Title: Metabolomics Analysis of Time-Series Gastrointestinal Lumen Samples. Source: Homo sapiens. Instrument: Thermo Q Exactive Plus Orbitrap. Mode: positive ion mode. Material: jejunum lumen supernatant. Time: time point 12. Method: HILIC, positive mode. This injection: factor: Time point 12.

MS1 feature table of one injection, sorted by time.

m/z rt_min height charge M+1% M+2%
214.102 5.93 1.1e6 - - -
214.033 5.93 6.5e5 - - -
478.248 5.93 5.5e5 1 25 -
366.238 5.93 3.0e5 - - -
388.293 5.93 2.6e5 - - -
170.097 5.94 3.0e5 - - -
462.286 5.96 8.7e5 1 28 -
241.204 5.96 8.5e5 2 33 -
118.087 5.96 7.5e5 1 9 -
508.376 5.96 5.4e5 1 29 -
111.092 5.96 4.5e5 - - -
480.333 5.97 3.6e5 1 25 -
220.120 5.97 1.1e6 1 10 -
516.300 5.97 4.3e5 - - -
204.066 5.97 3.5e5 - - -
512.336 5.97 3.2e5 1 30 -
114.092 5.97 3.2e5 - - -
189.160 5.97 2.6e5 - - -
352.167 5.98 6.3e5 1 23 -
112.051 5.99 4.8e5 - - -
472.315 6.00 2.3e6 1 23 3
488.299 6.00 8.1e5 1 27 -
524.371 6.00 6.1e5 1 29 -
510.355 6.00 5.8e5 - - -
482.312 6.00 5.1e5 1 26 -
511.376 6.01 2.2e6 1 27 6
430.296 6.01 2.1e6 1 25 -
74.097 6.01 2.0e6 - - -
483.344 6.01 2.0e6 1 28 6
572.272 6.01 1.1e6 1 23 -
570.366 6.01 4.8e5 1 26 -
134.118 6.01 3.4e5 - - -
441.308 6.01 3.0e5 1 36 -
577.227 6.01 2.7e5 - - -
611.346 6.01 2.7e5 1 38 -
500.345 6.01 7.4e5 1 22 -
346.223 6.01 7.0e5 1 18 -
477.261 6.01 4.0e5 1 33 -
496.274 6.01 3.6e5 1 27 -
360.275 6.01 2.8e5 - - -
559.343 6.01 2.7e5 - - -
77.039 6.02 1.6e6 1 8 -
696.418 6.02 1.2e6 1 32 10
440.232 6.02 9.9e5 1 27 -
214.035 6.02 4.6e5 1 16 -
355.285 6.02 4.3e5 - - -
701.374 6.02 3.4e5 1 40 -
60.045 6.03 8.5e5 - - -
849.285 6.03 2.5e5 1 55 -
83.061 6.04 2.2e6 - - -
214.106 6.04 3.9e5 - - -
528.299 6.04 4.7e5 - - -
472.304 6.04 3.0e5 1 28 -
633.359 6.05 3.6e5 1 40 -
74.097 6.06 2.2e6 - - -
220.097 6.06 1.5e6 1 12 -
88.112 6.06 7.4e5 - - -
791.279 6.06 2.6e5 1 49 -
323.172 6.07 9.3e5 1 18 -
264.146 6.07 5.7e5 1 7 -
452.278 6.07 4.3e5 - - -
140.071 6.08 9.9e5 1 10 -
304.188 6.08 9.9e5 1 13 -
147.077 6.08 8.6e5 - - -
545.291 6.08 7.5e5 1 33 -
130.050 6.08 7.4e5 - - -
287.101 6.08 5.9e5 - - -
349.246 6.08 2.8e5 - - -
84.045 6.08 2.7e5 - - -
508.313 6.08 2.5e5 - - -
370.151 6.08 2.6e6 1 17 -
309.157 6.08 8.8e5 1 18 -
438.271 6.08 5.1e5 - - -
510.271 6.08 3.3e5 - - -
529.296 6.08 3.0e5 1 16 -
566.188 6.08 2.6e5 - - -
118.065 6.09 2.6e6 - - -
60.045 6.09 8.3e5 - - -
208.097 6.09 8.2e5 1 11 -
696.418 6.09 4.6e5 1 39 -
259.148 6.09 4.0e5 - - -
275.161 6.09 2.9e5 - - -
392.132 6.09 2.9e5 - - -
122.097 6.10 2.6e6 - - -
196.097 6.10 9.4e5 - - -
118.087 6.10 8.5e5 - - -
236.075 6.10 6.6e5 - - -
588.362 6.10 6.0e5 1 25 -
168.102 6.10 4.7e5 - - -
578.407 6.10 3.5e5 1 40 -
498.290 6.10 3.0e5 - - -
500.251 6.10 2.9e5 1 27 -
582.330 6.10 2.8e5 1 32 -
461.193 6.10 2.6e5 - - -
299.129 6.10 2.5e5 1 16 -
83.061 6.11 2.1e6 - - -
492.188 6.11 2.0e6 1 27 5
520.219 6.11 7.5e5 1 34 -
344.190 6.11 6.5e5 1 16 -
415.292 6.11 6.0e5 1 19 -
497.143 6.11 4.1e5 1 24 -
182.068 6.11 3.3e5 - - -
138.055 6.12 3.0e5 - - -
484.292 6.13 1.4e6 1 26 -
112.051 6.13 1.2e6 - - -
282.146 6.13 5.0e5 1 16 -
344.208 6.13 3.6e5 1 25 -
505.099 6.13 3.6e5 1 29 -
488.299 6.13 3.2e5 1 33 -
160.134 6.13 8.9e5 1 12 -
369.119 6.13 6.2e5 - - -
414.177 6.13 4.4e5 1 23 -
512.379 6.13 4.2e5 1 26 -
524.371 6.13 3.1e5 1 28 -
222.113 6.13 2.6e5 - - -
257.187 6.14 4.9e5 1 15 -
552.298 6.14 3.2e5 1 22 -
530.316 6.15 2.1e6 1 32 5
254.103 6.15 1.8e6 1 11 -
161.092 6.15 1.2e6 1 8 -
512.305 6.15 1.1e6 1 27 -
494.295 6.15 6.7e5 1 32 -
491.167 6.15 6.0e5 1 20 -
575.374 6.15 5.9e5 1 35 -
144.066 6.15 4.4e5 - - -
476.284 6.15 4.1e5 1 28 -
516.300 6.16 2.3e6 1 26 5
498.290 6.16 1.2e6 1 28 -
214.031 6.16 5.3e5 - - -
214.145 6.16 4.6e5 1 14 -
561.358 6.16 3.8e5 1 33 -
535.110 6.17 9.3e5 1 30 -
480.279 6.17 5.2e5 1 39 -
273.145 6.17 4.2e5 1 9 -
538.282 6.17 2.7e5 1 28 -
423.203 6.17 4.0e5 1 29 -
251.129 6.17 3.6e5 - - -
334.214 6.17 3.6e5 - - -
614.427 6.18 3.0e5 1 35 -
344.190 6.19 3.4e5 - - -
106.086 6.20 5.7e5 - - -
265.178 6.21 7.3e5 - - -
111.092 6.21 6.2e5 - - -
587.374 6.21 4.2e5 1 42 -
550.193 6.22 1.1e6 1 32 -
163.133 6.22 9.5e5 - - -
482.312 6.22 9.5e5 - - -
118.086 6.22 8.7e5 - - -
512.269 6.22 8.6e5 1 30 -
464.302 6.22 6.9e5 1 32 -
86.097 6.22 5.0e5 - - -
489.366 6.22 3.6e5 - - -
694.502 6.22 3.5e5 1 42 -
428.281 6.22 3.4e5 1 27 -
289.224 6.22 3.1e5 - - -
388.176 6.22 2.8e5 - - -
611.346 6.22 1.2e6 1 43 -
235.129 6.22 1.0e6 - - -
303.240 6.22 5.9e5 1 15 -
214.075 6.22 4.6e5 - - -
113.108 6.22 4.1e5 - - -
446.291 6.22 4.0e5 1 37 -
141.001 6.23 2.5e6 1 8 -
780.430 6.23 1.1e6 1 40 -
435.261 6.23 1.1e6 1 28 -
139.123 6.23 5.1e5 - - -
120.081 6.23 3.6e5 - - -
416.265 6.23 2.6e5 - - -
512.379 6.24 2.1e6 1 24 -
140.071 6.24 1.6e6 - - -
730.465 6.24 1.4e6 1 50 -
654.351 6.24 8.3e5 1 38 -
504.273 6.24 4.9e5 - - -
488.300 6.25 1.1e6 1 24 -
344.207 6.25 3.0e5 - - -
95.086 6.26 6.1e5 - - -
112.074 6.26 2.5e6 - - -
157.102 6.26 2.2e6 - - -
143.086 6.26 2.1e6 - - -
209.133 6.26 1.9e6 - - -
116.830 6.26 1.7e6 - - -
131.086 6.26 1.5e6 - - -
107.574 6.26 1.4e6 - - -
153.070 6.26 1.1e6 - - -
79.054 6.26 8.7e5 - - -
167.086 6.26 7.0e5 - - -
107.086 6.26 6.9e5 - - -
103.069 6.26 6.8e5 - - -
112.325 6.26 6.1e5 - - -
103.054 6.26 5.9e5 - - -
81.070 6.26 5.8e5 - - -
107.823 6.26 4.7e5 - - -
168.094 6.26 4.7e5 - - -
193.102 6.26 2.6e5 - - -
120.833 6.27 2.6e6 - - -
116.828 6.27 2.6e6 - - -
115.054 6.27 2.4e6 - - -
155.086 6.27 2.4e6 1 10 -
119.086 6.27 2.2e6 - - -
142.078 6.27 2.0e6 - - -
129.070 6.27 1.9e6 - - -
107.572 6.27 1.9e6 - - -
120.836 6.27 1.8e6 - - -
112.077 6.27 1.7e6 - - -
169.101 6.27 1.6e6 - - -
145.101 6.27 1.4e6 - - -
227.144 6.27 1.3e6 - - -
171.117 6.27 1.2e6 - - -
165.070 6.27 1.1e6 - - -
179.086 6.27 1.0e6 - - -
159.117 6.27 1.0e6 - - -
121.084 6.27 6.9e5 - - -
197.133 6.27 6.3e5 - - -
154.078 6.27 5.9e5 - - -
112.328 6.27 5.4e5 - - -
121.087 6.27 5.1e5 - - -
103.071 6.27 4.6e5 - - -
130.078 6.27 3.7e5 - - -
107.825 6.27 3.6e5 - - -
213.164 6.27 3.4e5 - - -
117.081 6.27 3.0e5 - - -
147.117 6.27 3.0e5 - - -
117.079 6.27 2.9e5 - - -
178.078 6.27 2.9e5 - - -
117.070 6.28 1.3e6 - - -
93.070 6.28 1.0e6 - - -
199.149 6.28 8.8e5 - - -
467.141 6.28 6.0e5 - - -
211.149 6.28 3.8e5 - - -
183.117 6.29 1.4e6 - - -
156.094 6.29 9.8e5 - - -
181.102 6.29 7.4e5 - - -
319.243 6.29 6.9e5 - - -
185.133 6.29 6.7e5 - - -
116.062 6.29 3.3e5 - - -
194.110 6.29 3.1e5 - - -
152.062 6.29 2.8e5 - - -
133.329 6.29 2.4e6 - - -
77.039 6.29 1.9e6 - - -
133.101 6.29 7.3e5 - - -
214.149 6.29 6.2e5 - - -
126.022 6.29 5.8e5 - - -
129.073 6.29 3.2e5 - - -
501.289 6.29 2.9e5 - - -
133.332 6.30 1.6e6 - - -
561.358 6.30 1.1e6 - - -
747.384 6.30 8.6e5 - - -
133.580 6.30 7.3e5 - - -
84.081 6.32 4.1e5 - - -
122.097 6.32 1.7e6 - - -
229.119 6.32 5.0e5 - - -
464.302 6.33 6.2e5 - - -
415.292 6.33 6.0e5 - - -
428.281 6.34 6.0e5 - - -
174.124 6.34 4.7e5 - - -
531.311 6.35 1.5e6 1 31 -
478.172 6.35 3.8e5 - - -
496.341 6.35 3.1e5 - - -
555.311 6.35 2.9e5 - - -
464.284 6.35 2.5e5 - - -
77.039 6.36 1.7e6 - - -
744.481 6.36 1.5e6 1 51 -
483.255 6.36 8.2e5 1 23 -
605.401 6.36 5.2e5 - - -
504.273 6.36 3.2e5 - - -
497.360 6.36 2.6e5 - - -
141.087 6.36 1.3e6 - - -
488.300 6.36 1.0e6 1 32 -
214.034 6.36 6.1e5 - - -
265.178 6.36 6.1e5 - - -
139.084 6.36 5.9e5 - - -
97.084 6.36 4.0e5 - - -
60.064 6.36 3.4e5 - - -
228.197 6.36 3.1e5 - - -
122.097 6.37 1.9e6 1 10 -
318.182 6.37 1.1e6 - - -
137.071 6.37 8.4e5 - - -
490.208 6.37 7.6e5 1 25 -
783.491 6.37 3.4e5 - - -
96.076 6.37 2.8e5 - - -
433.246 6.38 1.1e6 1 23 -
449.338 6.39 2.6e6 1 31 5
537.126 6.39 6.0e5 1 28 -
60.810 6.39 3.5e5 - - -
305.187 6.39 2.6e5 - - -
530.280 6.39 2.5e6 1 28 -
450.323 6.39 1.8e6 1 40 -
427.293 6.39 1.7e6 1 24 16
412.210 6.39 6.9e5 - - -
780.431 6.39 4.5e5 - - -
330.240 6.39 4.2e5 - - -
467.351 6.39 3.9e5 1 47 -
108.076 6.39 3.2e5 - - -
454.294 6.39 3.2e5 - - -
477.370 6.39 3.2e5 - - -
446.291 6.40 1.7e6 1 30 -
410.270 6.40 7.9e5 1 40 -
428.281 6.40 7.9e5 1 33 -
214.031 6.40 5.1e5 - - -
509.360 6.41 8.1e5 - - -
846.489 6.41 6.8e5 1 57 -
214.146 6.41 5.6e5 1 9 -
263.103 6.41 4.2e5 - - -
464.193 6.41 3.2e5 - - -
389.219 6.41 2.5e5 - - -
83.061 6.42 1.5e6 - - -
459.253 6.42 7.0e5 - - -
563.338 6.42 3.9e5 - - -
338.343 6.42 3.6e5 - - -
463.271 6.42 3.6e5 - - -
119.069 6.42 2.9e5 - - -
753.372 6.42 2.9e5 - - -
226.181 6.42 2.6e5 - - -
60.045 6.42 8.7e5 - - -
88.112 6.42 6.1e5 - - -
137.046 6.42 3.3e5 - - -
519.311 6.43 1.2e6 1 30 -
502.284 6.43 4.1e5 - - -
165.103 6.43 2.8e5 - - -
484.274 6.43 2.5e5 - - -
758.280 6.44 6.2e5 - - -
447.326 6.44 3.6e5 - - -
781.271 6.44 3.2e5 1 39 -
759.791 6.44 2.6e5 - - -
521.094 6.45 2.5e6 1 23 5
144.983 6.45 1.1e6 - - -
326.147 6.45 4.4e5 - - -
111.092 6.46 9.2e5 - - -
357.280 6.46 4.2e5 1 34 -
523.194 6.46 3.4e5 - - -
728.453 6.46 3.3e5 1 42 -
464.284 6.46 2.1e6 1 29 -
263.143 6.46 2.0e6 1 13 4
122.097 6.46 1.7e6 - - -
482.295 6.46 1.2e6 1 32 -
500.305 6.46 5.8e5 1 31 -
146.981 6.46 5.2e5 - - -
517.332 6.47 5.1e5 1 37 -
499.321 6.47 2.8e5 - - -
445.303 6.47 2.8e5 - - -
118.087 6.48 1.2e6 - - -
570.284 6.48 4.4e5 1 34 -
369.119 6.48 2.9e5 - - -
509.360 6.49 1.4e6 - - -
464.302 6.49 8.5e5 1 28 -
481.329 6.49 7.2e5 1 36 -
531.311 6.49 5.8e5 1 45 -
623.324 6.49 5.0e5 1 27 36
303.171 6.49 4.8e5 - - -
214.075 6.49 4.7e5 - - -
434.328 6.49 3.8e5 - - -
174.124 6.49 3.2e5 - - -
570.322 6.49 3.1e5 - - -
111.092 6.50 1.2e6 1 8 -
765.336 6.50 9.0e5 1 44 -
407.165 6.50 5.7e5 1 22 -
222.113 6.50 4.7e5 - - -
546.283 6.50 2.9e5 - - -
83.061 6.50 1.5e6 1 7 -
781.271 6.50 2.9e5 - - -
524.300 6.51 6.9e5 1 28 -
195.123 6.51 2.8e5 - - -
122.097 6.52 1.7e6 - - -
574.215 6.52 7.4e5 1 29 -
151.097 6.52 2.7e5 - - -
332.208 6.52 2.6e5 - - -
579.170 6.52 2.5e5 - - -
313.086 6.53 2.3e6 1 15 4
60.045 6.53 6.7e5 - - -
763.320 6.53 6.5e5 1 45 -
350.208 6.53 5.8e5 1 23 -
232.097 6.53 3.5e5 1 9 -
335.068 6.53 3.4e5 - - -
371.139 6.53 2.5e5 - - -
522.284 6.54 4.4e5 - - -
767.350 6.54 3.5e5 1 49 -
357.124 6.54 2.9e5 - - -
464.193 6.55 1.9e6 1 21 -
118.087 6.55 1.3e6 - - -
102.128 6.55 7.1e5 - - -
502.325 6.55 5.1e5 1 36 -
316.224 6.55 2.5e5 - - -
336.138 6.55 1.2e6 1 24 -
212.093 6.55 7.1e5 1 12 -
654.231 6.55 4.1e5 1 34 -
548.297 6.55 3.5e5 1 31 -
182.082 6.56 6.8e5 1 10 -
261.091 6.57 6.8e5 - - -
458.291 6.57 5.4e5 1 28 -
524.300 6.57 4.4e5 1 30 -
182.118 6.57 2.7e5 - - -
343.264 6.58 1.0e6 1 31 -
139.123 6.58 9.9e5 - - -
475.173 6.58 5.5e5 1 24 -
306.149 6.58 3.3e5 - - -
88.076 6.58 2.5e6 - - -
304.166 6.58 2.2e6 1 19 -
122.097 6.58 1.4e6 - - -
118.086 6.58 1.4e6 - - -
462.198 6.58 6.1e5 1 18 -
